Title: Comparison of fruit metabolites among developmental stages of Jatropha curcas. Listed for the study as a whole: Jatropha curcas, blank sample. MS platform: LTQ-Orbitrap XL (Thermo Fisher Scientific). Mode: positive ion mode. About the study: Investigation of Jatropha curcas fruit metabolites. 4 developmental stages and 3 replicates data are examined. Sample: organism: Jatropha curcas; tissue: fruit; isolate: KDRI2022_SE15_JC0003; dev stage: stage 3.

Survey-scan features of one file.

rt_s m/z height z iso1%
567 1147.758 9.2e4 - -
567 120.024 7.6e4 - -
567 200.044 5.9e4 - -
567 141.091 4.9e4 - -
567 176.013 4.6e4 - -
567 250.051 4.1e4 - -
569 223.058 9.7e4 - -
569 281.247 8.2e4 - -
569 237.091 6.9e4 - -
569 367.081 5.5e4 - -
569 311.994 4.1e4 - -
571 444.171 1.3e5 - -
571 146.092 5.4e4 - -
571 201.008 4.8e4 - -
571 607.208 4.4e4 - -
571 563.933 4.3e4 3 72
571 137.132 4.3e4 - -
571 608.619 4.2e4 - -
573 356.119 8.9e4 - -
573 177.039 7.3e4 - -
573 169.122 3.7e4 - -
575 725.235 3.1e5 - -
575 742.261 1.3e5 - -
575 222.097 1.1e5 - -
575 295.060 9.1e4 - -
575 136.060 8.4e4 - -
575 179.013 8.4e4 - -
575 202.029 7.4e4 - -
575 205.071 6.8e4 - -
575 239.112 6.5e4 - -
575 162.113 4.4e4 - -
575 207.026 4.4e4 - -
577 247.129 3.0e5 - -
577 189.123 1.9e5 - -
577 135.065 1.8e5 - -
577 133.032 1.7e5 - -
577 218.102 1.7e5 - -
577 307.024 1.2e5 - -
577 221.060 1.0e5 - -
577 207.008 9.2e4 - -
577 168.066 8.6e4 - -
577 147.065 6.8e4 - -
577 123.055 6.2e4 - -
577 206.066 6.0e4 - -
577 526.339 4.6e4 - -
578 124.039 3.8e5 - -
578 139.050 3.0e5 - -
578 374.504 1.5e5 - -
578 205.034 1.3e5 - -
578 227.016 1.2e5 - -
578 421.019 1.2e5 - -
578 242.990 1.1e5 - -
578 187.108 8.1e4 - -
580 187.024 3.5e5 - -
580 1102.700 2.4e5 - -
580 173.056 1.5e5 - -
580 169.013 1.4e5 - -
580 113.023 1.0e5 - -
580 314.021 8.9e4 - -
580 248.032 5.3e4 - -
580 333.081 4.7e4 - -
582 601.046 3.7e5 1 20
582 147.029 2.7e5 - -
582 407.043 2.2e5 - -
582 404.035 1.4e5 - -
582 402.088 1.4e5 - -
582 906.429 1.3e5 2 71
582 129.018 1.3e5 - -
582 157.013 9.8e4 - -
582 615.035 5.7e4 - -
582 621.053 5.3e4 - -
582 236.999 5.3e4 - -
582 817.031 4.3e4 - -
584 308.021 3.7e5 2 23
584 212.008 2.7e5 - -
584 323.055 2.3e5 1 10
584 438.981 1.9e5 - -
584 589.083 1.8e5 1 21
584 385.061 1.8e5 - -
584 238.092 1.5e5 - -
584 136.508 1.2e5 - -
584 157.021 1.2e5 - -
584 287.980 1.1e5 - -
584 437.973 9.7e4 - -
584 407.031 8.0e4 - -
584 599.058 6.0e4 - -
584 631.008 5.7e4 - -
584 204.019 4.1e4 - -
585 188.092 1.3e5 - -
585 206.026 1.2e5 - -
585 302.039 1.1e5 - -
585 306.988 1.0e5 - -
585 281.008 7.8e4 - -
585 145.513 7.1e4 - -
585 378.045 4.9e4 - -
585 290.135 3.9e4 - -
585 199.238 3.9e4 - -
587 309.022 1.4e5 - -
587 206.102 1.1e5 - -
587 613.275 5.5e4 3 64
587 379.045 4.0e4 - -
589 612.941 1.0e5 - -
589 570.325 4.3e4 - -
593 145.086 3.8e4 - -
593 311.092 3.8e4 - -
595 162.071 6.2e4 - -
595 139.531 5.8e4 - -
595 244.191 3.8e4 - -
597 283.263 4.2e5 - -
597 162.076 2.7e5 1 6
597 151.039 1.2e5 - -
597 297.040 9.9e4 - -
597 120.024 7.3e4 - -
597 297.242 6.6e4 - -
597 221.024 6.4e4 - -
597 257.247 5.1e4 - -
597 578.597 4.1e4 3 86
597 171.101 3.9e4 - -
597 158.081 3.8e4 - -
599 256.129 2.2e5 1 10
601 367.081 5.2e4 - -
601 541.615 4.6e4 - -
603 608.619 5.1e4 - -
603 577.733 4.1e4 - -
607 315.071 1.7e5 1 12
607 545.944 8.8e4 - -
607 215.139 5.9e4 - -
609 130.050 3.2e5 - -
609 385.092 2.0e5 - -
609 297.058 1.9e5 1 13
609 130.008 1.8e5 - -
609 187.126 1.2e5 - -
609 411.951 7.2e4 - -
609 819.917 4.5e4 - -
609 301.016 3.9e4 - -
609 207.159 3.8e4 - -
611 180.087 2.8e5 - -
611 145.068 8.8e4 - -
611 834.909 6.7e4 1 19
611 235.175 5.9e4 - -
611 121.120 3.9e4 - -
613 332.134 4.3e5 1 15
617 180.087 2.8e5 - -
617 141.959 1.2e5 - -
617 392.287 9.0e4 - -
619 251.034 3.1e5 - -
619 170.081 2.4e5 - -
619 130.526 1.4e5 - -
619 149.039 3.9e4 - -
621 188.092 1.2e5 - -
621 245.113 9.8e4 - -
621 132.004 7.2e4 - -
621 174.076 6.9e4 - -
621 176.055 4.1e4 - -
623 166.035 8.5e4 - -
623 206.102 6.5e4 - -
623 235.175 5.6e4 - -
623 143.050 3.7e4 - -
625 235.186 5.4e4 - -
627 132.102 6.7e4 - -
627 415.448 5.8e4 - -
629 130.050 3.7e5 - -
629 106.992 7.1e4 - -
629 219.134 5.8e4 - -
629 213.148 5.7e4 - -
629 552.355 5.0e4 - -
631 255.232 1.4e5 - -
631 1139.652 6.6e4 - -
633 308.081 2.9e5 2 20
633 613.159 1.6e5 1 24
633 319.062 9.2e4 - -
633 200.044 6.4e4 - -
633 553.929 3.9e4 - -
635 553.261 6.2e4 - -
635 409.094 4.8e4 - -
637 125.986 7.7e4 - -
637 129.127 4.4e4 - -
637 185.117 3.8e4 - -
639 415.198 6.3e4 - -
639 469.354 4.1e4 - -
640 195.088 2.0e5 - -
640 127.075 4.2e4 - -
642 294.264 4.6e4 - -
644 1146.754 1.1e5 - -
644 253.216 4.0e4 - -
646 207.985 5.3e4 - -
648 174.076 8.2e4 - -
650 131.052 9.6e4 - -
650 153.016 4.1e4 - -
652 134.063 7.7e4 - -
652 199.133 4.7e4 - -
654 436.342 1.0e5 1 32
654 208.191 4.8e4 - -
656 328.321 1.1e5 - -
658 176.013 5.9e4 - -
658 155.107 5.6e4 - -
658 150.014 3.8e4 - -
660 371.315 4.9e4 - -
662 1140.655 4.1e4 - -
665 235.175 7.8e4 - -
